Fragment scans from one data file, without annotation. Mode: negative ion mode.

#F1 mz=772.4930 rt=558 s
227.2019	26.9
255.2332	100.0
256.2372	6.3
436.2819	6.6
674.5151	23.0

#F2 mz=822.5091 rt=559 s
186.9405	4.3
262.0876	4.1
305.2489	100.0
308.2404	5.5
320.9686	4.7
414.0237	5.4
499.9109	5.1
541.6026	5.2
724.5344	28.0

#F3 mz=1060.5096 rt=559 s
78.9587	12.4
96.9695	43.3
198.9182	58.9
216.9287	100.0
270.0051	6.4
273.9082	5.5
275.2288	6.8
381.0397	7.4
464.1865	6.9
564.4930	8.2

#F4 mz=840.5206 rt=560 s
78.9587	7.6
96.9695	5.7
152.9957	13.2
279.2331	100.0
281.2489	26.0
283.2645	51.4
333.2803	5.1
480.3071	5.2
742.5428	25.5
753.5493	4.9

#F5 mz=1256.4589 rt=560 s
96.9696	12.6
198.9180	21.4
216.9288	100.0
255.8948	10.9
314.9035	14.7
474.5690	10.6
591.8508	9.8
645.1860	10.1
649.6758	11.9
729.6711	10.7
800.7405	11.7
1222.2903	12.8

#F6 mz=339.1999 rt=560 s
53.9312	1.6
68.9721	1.8
88.0777	1.8
111.9136	2.0
250.9291	2.1
339.2000	100.0

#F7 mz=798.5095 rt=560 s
78.9587	5.9
96.9693	5.2
255.2331	66.8
281.2490	100.0
436.2831	6.5
462.2975	5.9
700.5295	37.1

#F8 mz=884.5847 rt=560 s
62.0202	6.7
78.9587	39.4
96.9696	100.0
126.0223	7.7
617.7767	10.1

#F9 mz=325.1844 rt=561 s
145.1534	0.6
183.0128	2.4
233.2562	0.6
256.8240	0.6
257.8601	0.6
325.1845	100.0

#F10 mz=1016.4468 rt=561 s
78.9588	16.0
96.9697	36.6
130.8530	10.4
166.9414	9.2
198.9182	36.5
216.9290	71.2
255.2326	36.0
281.2493	100.0
436.2790	9.9
643.5568	10.9
700.5261	31.0
820.4991	61.9

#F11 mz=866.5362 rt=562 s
78.9586	4.2
96.9695	7.4
140.0120	4.0
279.2328	6.4
281.2486	11.5
283.2646	36.1
305.2489	100.0
306.2519	4.1
307.2646	20.3
480.3076	4.0
768.5576	32.0

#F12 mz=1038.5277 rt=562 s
78.9588	30.2
90.9016	6.1
96.9696	100.0
110.1483	5.7
176.9357	12.4
194.9462	9.3
198.9188	8.9
281.2499	49.3
502.4163	6.8
598.5568	7.7
606.9247	6.1
640.4851	6.2
700.5295	29.4
820.4908	13.0
922.4415	9.7
928.4156	8.5

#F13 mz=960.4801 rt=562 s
91.0149	13.5
91.0919	15.8
96.9695	26.3
279.2325	100.0
283.2639	31.9
451.8159	16.0
541.4056	18.3
742.5520	18.3
862.4924	23.8

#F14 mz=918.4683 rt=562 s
78.9587	14.7
96.9696	25.0
152.9957	3.1
198.9188	14.5
216.9286	10.2
241.0123	8.5
255.2328	19.4
281.2486	100.0
283.2640	8.8
284.2678	3.1
335.2957	9.0
436.2822	6.9
700.5316	37.8
820.4924	22.8

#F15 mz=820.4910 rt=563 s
96.9698	4.2
255.2330	11.6
281.2490	100.0
282.2528	3.1
436.2822	8.8
700.5350	15.5

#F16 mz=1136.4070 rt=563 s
78.9585	29.0
82.1167	13.8
89.9951	17.9
96.9696	18.3
198.9188	29.7
216.9278	39.3
281.2494	93.2
300.8672	79.3
318.8777	100.0
336.8865	78.1
635.3900	21.3
700.5302	92.1
922.4395	34.5
960.9402	21.3

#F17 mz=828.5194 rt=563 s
152.9960	3.7
267.2343	17.0
269.2501	33.1
281.2490	100.0
283.2636	4.5
295.2658	4.2
730.5395	30.1

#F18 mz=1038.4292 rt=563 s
78.9587	32.5
96.9697	58.5
194.0186	8.1
198.9178	11.5
216.9282	39.0
255.2322	9.8
273.9850	7.8
281.2487	100.0
297.8095	6.9
300.8656	52.0
318.8772	18.4
448.1400	9.7
700.5278	39.1
820.4959	34.0
903.5643	9.2
922.4424	13.3

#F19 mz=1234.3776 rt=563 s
96.9700	18.0
195.9118	14.9
213.2036	18.8
216.9283	28.8
281.2502	55.3
300.8633	34.5
314.9383	17.8
318.8764	83.7
336.8879	100.0
553.3765	19.7
700.5278	30.2
922.4357	72.1
940.4496	35.6
1229.1366	20.3

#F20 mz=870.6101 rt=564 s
78.9587	25.9
96.9696	100.0
215.1945	3.3
281.2485	6.0
303.2332	17.3
750.5463	4.0

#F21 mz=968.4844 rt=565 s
78.9587	6.3
96.9695	36.1
129.9910	3.7
198.9179	15.2
216.9282	5.6
259.2432	4.7
298.0931	4.0
303.2330	100.0
325.9821	5.1
368.3722	4.0
464.3121	17.3
750.5466	62.3
870.5067	22.3

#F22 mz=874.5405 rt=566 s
96.9696	3.6
285.2592	3.1
303.2328	3.4
329.2490	100.0
330.2533	3.4
446.3029	3.8
464.3141	17.0
776.5645	34.5

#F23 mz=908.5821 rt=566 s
78.9588	30.0
96.9696	100.0

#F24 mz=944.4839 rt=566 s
78.9588	3.9
96.9696	17.1
198.9183	6.1
216.9271	3.1
281.2486	100.0
462.3038	5.0
726.5441	30.0
765.1403	3.7
846.5065	14.7

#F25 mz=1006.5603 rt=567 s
78.9587	29.9
84.9665	3.2
96.9696	100.0
176.9358	21.4
194.9463	6.7
304.8912	3.6
360.2704	3.7
384.9010	3.2
396.9516	3.2

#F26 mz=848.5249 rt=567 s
78.9585	3.3
96.9694	3.7
259.2433	7.9
303.2333	100.0
305.2489	5.2
446.3056	5.0
464.3156	15.2
750.5474	31.4

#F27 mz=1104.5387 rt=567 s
78.9587	42.4
80.1140	3.6
84.8686	3.8
90.9326	3.6
96.9697	100.0
137.8835	3.4
176.9362	9.1
194.9468	21.7
390.9337	4.3
476.3713	4.1
675.1979	4.9
908.5833	18.9

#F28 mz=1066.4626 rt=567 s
76.9917	14.5
80.1080	13.9
87.9060	17.8
96.9694	20.0
113.9720	16.9
198.9185	19.0
216.9287	63.7
247.9952	16.9
268.8992	19.9
303.2334	100.0
443.6905	18.3
453.2790	15.9
464.3168	19.8
538.4034	17.5
750.5493	57.1
870.5089	82.5

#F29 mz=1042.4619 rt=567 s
78.9586	15.6
96.9694	41.7
198.9183	18.5
205.1312	8.1
213.2029	9.6
216.9280	69.6
231.9340	8.3
281.2484	100.0
428.7137	10.9
462.2970	12.2
726.5471	60.1
846.5051	58.6

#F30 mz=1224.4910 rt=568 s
96.9696	14.1
130.1057	6.7
198.9181	47.9
216.9288	100.0
308.7740	8.6
462.3350	8.1

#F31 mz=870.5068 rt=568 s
78.9586	22.0
93.9074	14.6
96.9696	95.9
113.9622	14.9
159.8990	15.3
303.2340	100.0
526.8128	17.6
720.2430	20.4
808.5409	21.0

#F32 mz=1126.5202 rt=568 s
78.9588	17.4
96.9695	49.6
112.8750	8.5
124.1117	7.4
198.9182	55.4
216.9287	100.0
257.1682	9.4
612.0579	10.6
687.3271	10.0
689.5533	9.8
1074.1942	9.2

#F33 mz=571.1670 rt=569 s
473.1901	100.0
474.1919	3.3

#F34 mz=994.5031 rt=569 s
71.8853	15.5
87.0275	15.9
90.8676	16.5
96.9695	37.3
108.9604	15.1
151.1992	17.7
329.2483	100.0
502.9612	19.6
757.0570	19.1
776.5622	38.9

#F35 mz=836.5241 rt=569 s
101.9727	5.8
134.1358	5.6
137.9669	5.7
177.9893	5.7
272.0408	6.4
279.2171	5.5
287.0623	5.5
305.2488	100.0
382.0253	5.7
450.3045	7.7
563.3521	6.7
657.3250	6.6
738.5508	38.8

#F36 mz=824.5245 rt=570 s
96.9696	3.5
281.2487	100.0
282.2523	3.2
444.2883	3.2
462.3002	6.5
726.5465	20.1

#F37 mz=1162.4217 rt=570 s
117.8703	18.1
147.1716	19.2
176.9346	18.5
184.2113	17.0
253.7775	17.1
281.2489	100.0
297.0020	21.2
300.8661	86.8
318.8759	42.4
336.8883	27.7
366.4186	24.4
472.4967	20.1
726.5466	79.3
948.4561	37.9
970.2001	19.8
1034.5804	21.9

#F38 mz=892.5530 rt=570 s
78.9588	4.6
96.9691	3.7
140.0121	3.4
152.9953	4.4
196.0380	3.3
241.0114	7.7
281.2487	47.2
283.2635	9.3
284.2665	3.9
305.2485	3.1
307.2660	3.9
309.2791	10.2
333.2802	100.0
478.2928	4.6
794.5739	37.7

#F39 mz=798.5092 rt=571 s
96.9694	6.4
253.2176	66.9
255.2331	14.0
281.2489	100.0
282.2529	3.1
436.2838	6.9
464.3142	7.5
700.5299	41.4

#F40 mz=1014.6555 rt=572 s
78.9587	44.4
90.8981	10.2
96.9698	100.0
379.1536	9.6

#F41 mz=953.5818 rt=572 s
78.9587	23.7
96.9696	100.0
125.0413	3.3
176.9361	6.5
195.9678	3.6
252.8073	3.3
743.6093	15.4
749.5534	4.7
855.6002	13.8
944.9664	4.4

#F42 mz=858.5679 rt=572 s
78.9588	28.8
96.9696	100.0
281.2485	6.5
364.6598	3.1

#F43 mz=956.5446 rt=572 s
78.9586	20.0
87.8793	3.5
96.9697	100.0
176.9364	15.4
194.9469	5.4
319.2620	3.9
933.7037	4.6

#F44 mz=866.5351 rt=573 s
206.9156	11.2
283.2632	44.5
305.2485	100.0
768.5590	21.0

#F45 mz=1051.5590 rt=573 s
78.9589	15.6
96.9696	100.0
147.8464	6.9
176.9361	9.2
743.6105	17.6
855.6021	40.3

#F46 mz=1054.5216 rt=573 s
76.0802	4.9
78.9587	32.9
96.9697	100.0
176.9361	38.0
194.9464	26.3
234.9290	5.8
858.5698	11.0

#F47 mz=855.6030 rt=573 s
78.9587	26.4
96.9696	100.0
168.0436	3.8
281.2484	3.3
743.6155	7.6

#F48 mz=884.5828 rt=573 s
78.9588	29.8
96.9697	100.0

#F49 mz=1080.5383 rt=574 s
78.9588	36.1
96.9696	100.0
176.9364	17.3
194.9457	21.0
279.2420	3.2
805.4673	3.8
884.5819	12.2
1066.6768	3.7

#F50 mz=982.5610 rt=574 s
78.9587	31.3
96.9696	100.0
176.9363	17.3
194.9466	11.6

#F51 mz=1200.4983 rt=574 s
96.9695	27.4
134.0770	4.5
198.9182	47.5
216.9286	100.0
231.0396	4.5
314.9062	8.6
423.3760	5.6
538.5687	4.8

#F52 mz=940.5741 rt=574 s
78.9586	12.6
96.9696	33.0
118.9543	7.8
121.1215	7.7
152.9964	46.4
253.2169	19.1
281.2496	37.6
337.3112	100.0
473.3034	17.0
491.3146	12.5
611.3461	8.5
755.5630	84.1
842.5927	34.5

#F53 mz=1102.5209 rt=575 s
78.9587	23.9
96.9696	51.3
198.9181	60.2
207.9896	3.9
216.9286	100.0
220.0099	3.6
314.9049	5.3
452.0740	4.7
498.6869	4.9
515.6698	4.9
846.9213	4.6
1062.6021	5.1

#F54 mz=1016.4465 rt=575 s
96.9697	34.9
101.1074	25.9
216.9278	44.6
233.9644	24.3
253.2173	36.2
258.9444	27.5
310.0137	27.0
458.2785	27.1
462.1607	30.6
553.0058	30.7
604.7587	37.0
639.2250	27.5
716.8094	32.1
820.4930	100.0

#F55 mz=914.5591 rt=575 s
75.8829	8.9
78.9585	15.4
96.9695	13.7
152.9960	42.5
230.2882	11.8
281.2490	43.1
283.2637	16.9
311.2969	100.0
447.2890	14.9
729.5445	46.2
767.9017	11.1
806.5294	13.0
816.5798	21.1
858.1498	15.3

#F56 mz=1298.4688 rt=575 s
89.8972	5.7
96.9695	19.8
198.9182	40.3
216.9284	100.0
254.9351	5.2
314.9052	10.6
418.8452	7.0
689.3105	5.9

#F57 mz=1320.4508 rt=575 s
96.9695	14.5
144.1670	8.4
185.2014	7.7
198.9178	29.6
216.9288	39.4
218.8841	8.2
300.8658	100.0
318.8779	90.8
336.8878	87.5
408.0791	8.4
989.9888	10.0

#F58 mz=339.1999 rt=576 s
64.8911	2.2
88.8767	2.5
104.9784	2.6
296.0577	2.6
339.2000	100.0

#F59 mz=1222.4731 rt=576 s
91.0164	8.5
96.9697	9.4
107.0148	7.0
146.0954	7.3
198.9187	15.3
216.9290	46.5
255.9589	7.8
300.8661	98.4
318.8762	100.0
336.8879	49.7
415.7019	8.8
452.7363	8.3
503.8068	8.3
813.9264	10.6
850.0410	9.8

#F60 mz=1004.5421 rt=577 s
75.0417	4.2
78.9586	42.5
96.9697	81.4
108.9117	3.9
190.1130	4.6
198.9179	100.0
216.9286	64.9
261.9342	4.5
730.8798	4.9
773.6505	5.2

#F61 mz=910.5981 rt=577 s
78.9588	27.0
96.9697	100.0

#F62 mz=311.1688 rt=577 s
84.0074	1.0
87.0079	1.0
183.0122	1.2
311.1690	100.0

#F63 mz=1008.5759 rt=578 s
78.9587	36.8
96.9696	100.0
150.1826	3.6
176.1007	3.1
176.9363	11.6
194.9462	5.8
270.7043	3.8
305.2497	6.0
450.3798	3.7
546.2728	3.7
679.2286	4.4
737.2979	3.4
778.7419	3.3

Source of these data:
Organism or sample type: Homo sapiens
Acquired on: Thermo Q Exactive Orbitrap
Preparation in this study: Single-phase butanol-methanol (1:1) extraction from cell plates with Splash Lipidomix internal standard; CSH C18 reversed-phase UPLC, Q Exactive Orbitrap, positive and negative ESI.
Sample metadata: method: negative polarity, reversed-phase C18; extract: butanol-methanol (1:1); strain: LNCaP AI; material: LNCaP AI cells; chromatography: Reversed phase; Acquity CSH C18 (100 x 2.1mm, 1.7um)
Data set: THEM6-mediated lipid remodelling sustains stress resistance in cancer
